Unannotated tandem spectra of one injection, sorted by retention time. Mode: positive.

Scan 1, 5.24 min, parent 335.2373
#mass/charge,int
129.0539,543
134.0982,743
149.0610,1000
150.0630,629
217.1573,600
237.1783,543
243.1121,543
280.2364,400
329.9749,571
333.2070,629

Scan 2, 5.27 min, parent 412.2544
#mass/charge,int
103.0548,57
105.0344,60
111.0417,77
117.0726,60
119.0848,1000
120.0905,57
124.0509,65
129.0484,65
133.0632,110
135.0792,122
147.0686,65
147.1103,62
157.1033,60
161.0602,57
177.0916,449
178.0955,60
199.1086,57
201.1156,65
209.1233,74
235.1495,60
273.1721,101
293.2183,57
375.2016,68
378.1933,113
387.2133,74
400.0901,68
409.2172,101

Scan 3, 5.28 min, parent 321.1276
#mass/charge,int
105.0687,833
151.0927,833
167.1496,1000
177.0915,833
204.0796,958
208.9422,917
265.1339,875
278.2146,875
287.1661,875
298.0691,833
303.1431,833
318.3275,1000
319.2270,542

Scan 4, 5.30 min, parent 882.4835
#mass/charge,int
111.0430,853
127.0830,341
149.0992,268
155.0718,1000
159.1208,281
173.0778,646
175.1076,244
208.1384,232
223.1425,244
239.1451,293
245.1562,293
261.1285,268
327.1567,268
389.2329,268
398.8386,305
402.2964,232
424.7816,268
474.3059,256
499.0230,232
559.9482,232
616.3447,232
650.5731,268
654.9772,293
839.3693,268
865.4108,878
866.4180,536
866.6187,256
867.3910,317
878.3815,244
878.4841,232
880.4867,207

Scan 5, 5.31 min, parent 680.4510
#mass/charge,int
159.1058,77
190.9435,81
191.0617,81
197.1274,77
213.1098,94
218.1134,89
282.1682,81
305.0188,122
311.1571,94
330.6976,89
336.2341,94
337.1048,130
365.1349,301
366.1365,77
367.1772,77
368.2103,81
369.2678,81
437.1931,1000
438.1905,248
439.2080,122
450.0604,110
464.2837,98
469.3174,61
543.3205,85
560.2635,77
593.0547,77
628.4270,77
637.3599,85
641.4219,77
677.4043,53

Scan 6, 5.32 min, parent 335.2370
#mass/charge,int
97.1007,715
105.0341,786
135.0876,750
149.0622,858
150.0669,750
235.1099,679
242.0778,715
244.8418,679
251.0024,893
261.0449,786
308.0331,679
333.2029,1000

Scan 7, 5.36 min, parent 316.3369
#mass/charge,int
105.0329,332
106.0359,111
107.0404,68
149.0592,1000
150.0630,121
150.1399,72
151.0647,59
179.0148,78
197.1468,68
243.2050,72
245.2245,65
263.1272,72
263.2465,75
281.2520,62
293.1229,85
297.2937,68

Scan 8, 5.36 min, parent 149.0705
#mass/charge,int
105.0331,1000
146.9535,124

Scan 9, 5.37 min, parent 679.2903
#mass/charge,int
105.0321,90
186.1254,43
212.1212,43
227.1519,43
237.0253,45
239.1051,56
257.1535,45
269.0492,51
271.1927,45
275.1952,45
285.0711,45
313.1663,43
315.1220,43
316.1322,47
316.8608,49
337.1056,501
338.1060,248
339.1074,62
354.0766,43
355.8784,54
363.1786,43
365.1362,1000
365.1996,77
365.2298,77
366.1036,43
366.1423,178
407.0638,49
428.2388,49
443.2786,49
452.9373,43
512.2648,51
523.2304,47
588.2808,54
589.2407,60
592.3044,51
643.4150,60

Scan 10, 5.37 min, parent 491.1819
#mass/charge,int
105.0336,238
106.0355,30
149.0603,170
150.0586,40
160.9899,58
179.0006,36
197.0135,27
249.0452,32
267.0535,40
327.0565,28
334.0955,1000
335.1006,89
336.0947,41
345.0657,34
346.0637,24
353.0698,35
371.0805,69
372.0830,25
389.0972,35
475.1085,166
476.1094,49
477.1078,23
479.0957,23
489.3160,33

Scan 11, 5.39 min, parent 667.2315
#mass/charge,int
93.0742,30
107.0877,38
121.1036,33
135.9880,26
143.0918,30
149.0627,29
243.0315,30
245.0721,36
269.1078,29
270.1558,26
277.1015,45
287.1628,27
304.1686,27
333.2077,26
337.1095,37
342.0665,30
349.0515,32
349.1771,29
350.1704,26
351.0416,26
351.2204,26
353.0792,1000
353.1680,34
354.0811,199
355.0810,110
368.1797,32
381.3304,34
389.1974,29
498.1882,30
506.7314,33
507.2417,30
508.6801,29
531.2511,32
597.3860,29
624.2721,33
665.3034,27

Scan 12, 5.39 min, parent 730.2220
#mass/charge,int
93.0052,70
105.0347,108
127.0762,67
143.0823,67
149.0578,289
150.0619,67
177.0545,67
179.0029,124
197.0095,333
215.0217,89
228.1327,63
233.1538,76
238.0517,67
249.0470,67
299.1548,67
305.1298,67
337.1073,124
343.1853,73
366.4193,79
368.2484,63
396.0956,73
407.0316,67
409.2648,67
414.1823,67
415.9565,79
416.0663,911
417.0691,181
434.0750,1000
435.0779,276
436.0876,114
453.2588,67
522.6710,89
537.2618,70
571.2722,70
695.3981,67
711.4210,67

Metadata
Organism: Homo sapiens
MS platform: maXis
Study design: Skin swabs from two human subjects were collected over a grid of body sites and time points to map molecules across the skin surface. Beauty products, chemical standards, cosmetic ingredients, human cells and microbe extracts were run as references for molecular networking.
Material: skin swab
Project: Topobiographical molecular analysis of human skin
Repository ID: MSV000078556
